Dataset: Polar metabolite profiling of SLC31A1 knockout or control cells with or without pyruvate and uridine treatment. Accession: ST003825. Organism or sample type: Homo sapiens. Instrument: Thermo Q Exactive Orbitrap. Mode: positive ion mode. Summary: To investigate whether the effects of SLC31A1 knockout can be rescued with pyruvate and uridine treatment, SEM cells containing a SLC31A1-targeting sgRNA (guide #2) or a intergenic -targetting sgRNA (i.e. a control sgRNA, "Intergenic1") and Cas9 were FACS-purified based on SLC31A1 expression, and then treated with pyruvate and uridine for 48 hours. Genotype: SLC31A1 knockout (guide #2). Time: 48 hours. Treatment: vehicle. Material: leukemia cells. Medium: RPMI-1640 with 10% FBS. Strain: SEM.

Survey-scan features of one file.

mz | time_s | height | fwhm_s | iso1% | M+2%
158.165 | 517 | 7.2e4 | 18 | - | -
526.140 | 517 | 7.1e4 | 13 | - | -
114.066 | 517 | 6.4e4 | 7 | - | -
721.501 | 517 | 6.0e4 | 12 | - | -
387.053 | 517 | 5.8e4 | 9 | - | -
117.076 | 517 | 5.7e4 | 10 | - | -
157.061 | 517 | 4.5e4 | 7 | - | -
251.124 | 518 | 3.4e5 | 13 | - | -
280.091 | 518 | 3.4e5 | 9 | - | -
71.073 | 518 | 9.2e4 | 10 | - | -
167.092 | 518 | 7.7e4 | 13 | - | -
177.160 | 518 | 7.7e4 | 30 | - | -
482.149 | 518 | 6.3e4 | 12 | - | -
462.090 | 518 | 5.8e4 | 9 | - | -
132.072 | 520 | 1.4e5 | 9 | - | -
287.076 | 520 | 1.1e5 | 16 | - | -
140.126 | 520 | 6.8e4 | 36 | - | -
430.107 | 521 | 3.9e5 | 16 | - | -
259.107 | 521 | 2.7e5 | 13 | - | -
365.070 | 521 | 1.2e5 | 18 | - | -
86.096 | 521 | 1.0e5 | 10 | - | -
327.007 | 521 | 8.4e4 | 31 | - | -
75.100 | 521 | 7.4e4 | 28 | - | -
475.047 | 521 | 6.8e4 | 24 | - | -
447.111 | 523 | 1.8e5 | 27 | - | -
442.128 | 523 | 1.7e5 | 6 | - | -
480.114 | 523 | 1.6e5 | 25 | - | -
258.218 | 523 | 1.5e5 | 15 | - | -
450.104 | 523 | 1.4e5 | 15 | - | -
351.071 | 523 | 1.2e5 | 7 | - | -
389.027 | 523 | 1.1e5 | 6 | - | -
131.082 | 523 | 1.1e5 | 15 | - | -
368.117 | 523 | 1.0e5 | 27 | - | -
273.059 | 523 | 9.7e4 | 19 | - | -
230.078 | 523 | 9.0e4 | 13 | - | -
360.091 | 523 | 6.4e4 | 19 | - | -
185.044 | 523 | 6.1e4 | 13 | - | -
420.317 | 523 | 5.9e4 | 30 | - | -
296.096 | 524 | 3.5e5 | 91 | - | -
155.045 | 524 | 3.4e5 | 13 | - | -
315.069 | 524 | 2.1e5 | 13 | - | -
289.053 | 524 | 2.0e5 | 37 | - | -
290.086 | 524 | 1.2e5 | 25 | - | -
562.104 | 524 | 1.2e5 | 7 | - | -
359.058 | 524 | 1.1e5 | 22 | - | -
308.097 | 524 | 1.0e5 | 16 | - | -
317.047 | 524 | 7.3e4 | 9 | - | -
273.018 | 524 | 6.5e4 | 6 | - | -
261.059 | 526 | 3.5e5 | 18 | - | -
312.092 | 526 | 2.6e5 | 34 | - | -
394.077 | 526 | 2.5e5 | 27 | - | -
284.097 | 526 | 2.4e5 | 15 | - | -
405.099 | 526 | 2.3e5 | 37 | - | -
501.066 | 526 | 2.3e5 | 7 | - | -
306.081 | 526 | 2.3e5 | 36 | - | -
398.031 | 526 | 2.3e5 | 9 | - | -
523.047 | 526 | 2.2e5 | 9 | - | -
314.107 | 526 | 2.0e5 | 27 | - | -
773.069 | 526 | 1.9e5 | 7 | - | -
307.065 | 526 | 1.9e5 | 22 | - | -
396.111 | 526 | 1.5e5 | 67 | - | -
285.058 | 526 | 1.4e5 | 13 | - | -
108.011 | 526 | 1.3e5 | 9 | - | -
267.118 | 526 | 1.3e5 | 33 | - | -
282.081 | 526 | 1.2e5 | 21 | - | -
398.016 | 526 | 1.1e5 | 19 | - | -
269.106 | 526 | 8.3e4 | 22 | - | -
175.043 | 526 | 8.2e4 | 15 | - | -
378.101 | 526 | 8.2e4 | 60 | - | -
201.051 | 526 | 7.1e4 | 13 | - | -
332.076 | 526 | 6.6e4 | 9 | - | -
151.039 | 526 | 6.4e4 | 10 | - | -
309.226 | 526 | 6.4e4 | 37 | - | -
211.071 | 526 | 6.1e4 | 10 | - | -
300.070 | 526 | 6.0e4 | 33 | - | -
249.060 | 527 | 3.1e5 | 19 | - | -
148.004 | 527 | 3.1e5 | 18 | - | -
127.021 | 527 | 1.7e5 | 9 | - | -
611.081 | 527 | 1.5e5 | 18 | - | -
128.034 | 527 | 1.5e5 | 47 | - | -
143.048 | 527 | 1.4e5 | 13 | - | -
176.055 | 527 | 1.4e5 | 34 | - | -
376.050 | 527 | 1.4e5 | 7 | - | -
146.045 | 527 | 1.3e5 | 38 | - | -
98.983 | 527 | 1.3e5 | 21 | - | -
405.207 | 527 | 1.2e5 | 12 | - | -
373.036 | 527 | 1.1e5 | 21 | - | -
127.020 | 527 | 1.1e5 | 12 | - | -
485.073 | 527 | 8.6e4 | 19 | - | -
305.049 | 527 | 8.0e4 | 13 | - | -
199.071 | 527 | 7.1e4 | 13 | - | -
246.069 | 527 | 6.8e4 | 10 | - | -
216.050 | 527 | 5.7e4 | 12 | - | -
351.009 | 529 | 3.9e5 | 13 | - | -
199.021 | 529 | 3.6e5 | 21 | - | -
168.011 | 529 | 3.6e5 | 15 | - | -
156.029 | 529 | 2.2e5 | 25 | - | -
255.016 | 529 | 2.2e5 | 18 | - | -
424.107 | 529 | 1.4e5 | 40 | - | -
113.023 | 529 | 1.4e5 | 25 | - | -
